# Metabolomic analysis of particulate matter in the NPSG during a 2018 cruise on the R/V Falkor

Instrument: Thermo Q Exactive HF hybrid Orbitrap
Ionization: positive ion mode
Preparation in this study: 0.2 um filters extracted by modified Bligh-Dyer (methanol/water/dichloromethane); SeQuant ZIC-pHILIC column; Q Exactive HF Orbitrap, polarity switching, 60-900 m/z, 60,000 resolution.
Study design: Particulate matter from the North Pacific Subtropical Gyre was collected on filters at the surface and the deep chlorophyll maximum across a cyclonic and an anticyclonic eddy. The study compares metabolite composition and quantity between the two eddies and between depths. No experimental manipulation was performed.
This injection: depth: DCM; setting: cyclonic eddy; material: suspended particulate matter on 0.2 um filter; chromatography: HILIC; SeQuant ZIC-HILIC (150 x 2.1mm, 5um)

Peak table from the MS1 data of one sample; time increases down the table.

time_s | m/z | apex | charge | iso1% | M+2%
651 | 183.113 | 4.7e4 | - | - | -
651 | 294.155 | 4.5e4 | - | - | -
651 | 167.143 | 4.2e4 | - | - | -
652 | 170.089 | 7.4e4 | - | - | -
652 | 313.164 | 4.6e4 | - | - | -
652 | 84.081 | 4.2e4 | - | - | -
652 | 330.191 | 3.9e4 | - | - | -
652 | 286.165 | 3.9e4 | - | - | -
652 | 300.180 | 3.9e4 | - | - | -
652 | 222.149 | 3.8e4 | - | - | -
654 | 374.217 | 6.2e4 | - | - | -
654 | 295.190 | 4.7e4 | - | - | -
654 | 253.180 | 4.6e4 | - | - | -
654 | 86.072 | 4.2e4 | - | - | -
654 | 126.091 | 4.1e4 | - | - | -
655 | 112.051 | 4.2e4 | - | - | -
655 | 244.191 | 4.1e4 | - | - | -
656 | 202.107 | 6.4e4 | - | - | -
656 | 112.087 | 4.3e4 | - | - | -
656 | 153.102 | 4.3e4 | - | - | -
656 | 154.005 | 4.0e4 | - | - | -
657 | 377.146 | 5.2e4 | - | - | -
657 | 337.204 | 4.4e4 | - | - | -
660 | 94.546 | 3.0e5 | - | - | -
660 | 372.190 | 2.3e5 | - | - | -
660 | 418.160 | 2.1e5 | - | - | -
660 | 257.138 | 9.0e4 | - | - | -
660 | 95.049 | 8.3e4 | - | - | -
660 | 241.155 | 7.0e4 | - | - | -
660 | 275.149 | 6.3e4 | - | - | -
660 | 95.546 | 4.9e4 | - | - | -
660 | 207.102 | 4.8e4 | - | - | -
660 | 175.112 | 4.2e4 | - | - | -
661 | 382.243 | 7.5e4 | - | - | -
661 | 203.092 | 5.5e4 | - | - | -
661 | 151.148 | 5.3e4 | - | - | -
661 | 325.201 | 4.9e4 | - | - | -
661 | 272.185 | 4.6e4 | - | - | -
661 | 390.212 | 5.2e4 | - | - | -
661 | 162.076 | 4.6e4 | - | - | -
662 | 304.212 | 4.9e4 | - | - | -
662 | 221.117 | 4.4e4 | - | - | -
662 | 127.098 | 3.8e4 | - | - | -
663 | 133.101 | 7.4e4 | - | - | -
663 | 97.040 | 5.5e4 | - | - | -
663 | 175.083 | 4.9e4 | - | - | -
663 | 408.259 | 4.8e4 | - | - | -
663 | 318.155 | 4.3e4 | - | - | -
663 | 141.014 | 4.2e4 | - | - | -
663 | 105.044 | 4.0e4 | - | - | -
665 | 438.998 | 4.0e4 | - | - | -
666 | 134.045 | 1.4e5 | - | - | -
666 | 439.995 | 5.0e4 | - | - | -
666 | 378.249 | 4.0e4 | - | - | -
667 | 95.050 | 8.0e4 | - | - | -
667 | 88.040 | 5.4e4 | - | - | -
667 | 218.103 | 4.2e4 | - | - | -
668 | 165.064 | 1.2e5 | - | - | -
668 | 284.988 | 1.0e5 | - | - | -
668 | 87.056 | 5.6e4 | - | - | -
668 | 206.078 | 4.5e4 | - | - | -
668 | 224.037 | 4.4e4 | - | - | -
668 | 84.081 | 4.0e4 | - | - | -
669 | 311.185 | 6.0e4 | - | - | -
671 | 139.075 | 3.5e5 | - | - | -
671 | 109.102 | 3.2e5 | - | - | -
671 | 198.040 | 2.4e5 | - | - | -
671 | 210.160 | 9.2e4 | - | - | -
671 | 149.096 | 9.2e4 | - | - | -
671 | 183.036 | 6.7e4 | - | - | -
671 | 163.075 | 6.4e4 | - | - | -
671 | 406.244 | 5.6e4 | - | - | -
671 | 286.165 | 5.3e4 | - | - | -
671 | 106.066 | 5.0e4 | - | - | -
671 | 278.211 | 4.8e4 | - | - | -
671 | 404.264 | 4.8e4 | - | - | -
671 | 678.996 | 4.4e4 | - | - | -
671 | 402.248 | 4.2e4 | - | - | -
671 | 271.116 | 3.9e4 | - | - | -
672 | 182.077 | 3.1e5 | - | - | -
672 | 155.070 | 1.4e5 | - | - | -
672 | 158.015 | 1.4e5 | - | - | -
672 | 119.086 | 1.1e5 | - | - | -
672 | 269.175 | 6.8e4 | - | - | -
672 | 272.149 | 5.7e4 | - | - | -
672 | 360.202 | 5.6e4 | - | - | -
672 | 251.164 | 5.1e4 | - | - | -
672 | 207.102 | 4.6e4 | - | - | -
672 | 335.189 | 4.4e4 | - | - | -
672 | 294.155 | 4.4e4 | - | - | -
672 | 127.098 | 4.3e4 | - | - | -
672 | 184.057 | 4.1e4 | - | - | -
672 | 167.143 | 4.0e4 | - | - | -
672 | 83.050 | 3.8e4 | - | - | -
673 | 184.073 | 2.2e5 | - | - | -
673 | 434.187 | 7.6e4 | - | - | -
673 | 143.055 | 6.3e4 | - | - | -
673 | 259.008 | 6.3e4 | - | - | -
673 | 396.037 | 5.4e4 | - | - | -
673 | 391.284 | 5.3e4 | - | - | -
